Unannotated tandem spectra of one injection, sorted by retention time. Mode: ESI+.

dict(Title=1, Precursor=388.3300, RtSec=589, mz_array=np.array([264.2651, 237.2403, 236.2324, 185.0734, 184.0693, 124.9972, 86.0951]), intensity_array=np.array([54, 65, 275, 116, 999, 190, 92]))

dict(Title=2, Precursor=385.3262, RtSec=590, mz_array=np.array([383.4345, 382.4351, 264.2671, 237.2359, 236.2336, 185.0711, 184.0692, 124.9957]), intensity_array=np.array([54, 60, 63, 63, 293, 69, 999, 110]))

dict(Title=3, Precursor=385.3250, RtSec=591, mz_array=np.array([264.2620, 236.2315, 185.0834, 184.0696, 124.9969]), intensity_array=np.array([123, 170, 44, 999, 109]))

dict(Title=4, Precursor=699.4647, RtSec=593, mz_array=np.array([699.4647, 599.5018, 184.0686]), intensity_array=np.array([999, 55, 66]))

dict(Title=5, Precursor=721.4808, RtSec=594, mz_array=np.array([721.4756, 577.5115, 317.1858, 184.0696, 71.0874]), intensity_array=np.array([999, 90, 52, 62, 63]))

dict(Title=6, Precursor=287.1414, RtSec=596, mz_array=np.array([210.8784, 202.0522, 201.0502, 173.0571, 171.0406, 151.0980, 143.0465, 136.0450, 135.0411, 115.0516]), intensity_array=np.array([69, 170, 999, 118, 273, 63, 195, 91, 319, 179]))

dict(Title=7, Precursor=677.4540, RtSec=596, mz_array=np.array([677.4509, 675.1007, 674.7614, 674.4227, 674.0939, 184.0701, 141.1609, 133.0836]), intensity_array=np.array([999, 42, 102, 156, 83, 255, 50, 65]))

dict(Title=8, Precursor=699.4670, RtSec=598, mz_array=np.array([699.4644, 675.9391, 605.5480, 601.5154, 141.1596, 87.0438]), intensity_array=np.array([999, 85, 81, 50, 72, 59]))

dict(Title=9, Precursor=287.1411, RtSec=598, mz_array=np.array([228.8868, 202.0529, 201.0501, 173.0557, 171.0390, 159.0409, 143.0456, 136.0439, 135.0411, 115.0514]), intensity_array=np.array([80, 153, 999, 99, 214, 68, 384, 65, 478, 167]))

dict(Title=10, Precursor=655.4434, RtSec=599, mz_array=np.array([655.4398, 304.1920, 177.1097]), intensity_array=np.array([999, 35, 43]))

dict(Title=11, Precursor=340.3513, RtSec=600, mz_array=np.array([340.3506, 338.3373, 88.0740]), intensity_array=np.array([999, 60, 145]))

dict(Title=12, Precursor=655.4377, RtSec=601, mz_array=np.array([655.4410, 654.4169]), intensity_array=np.array([999, 85]))

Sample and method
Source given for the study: food metagenome
Acquired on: maXis
This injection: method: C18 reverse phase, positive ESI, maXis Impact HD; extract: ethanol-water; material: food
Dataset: GFOP - Food - Plate1-26;28
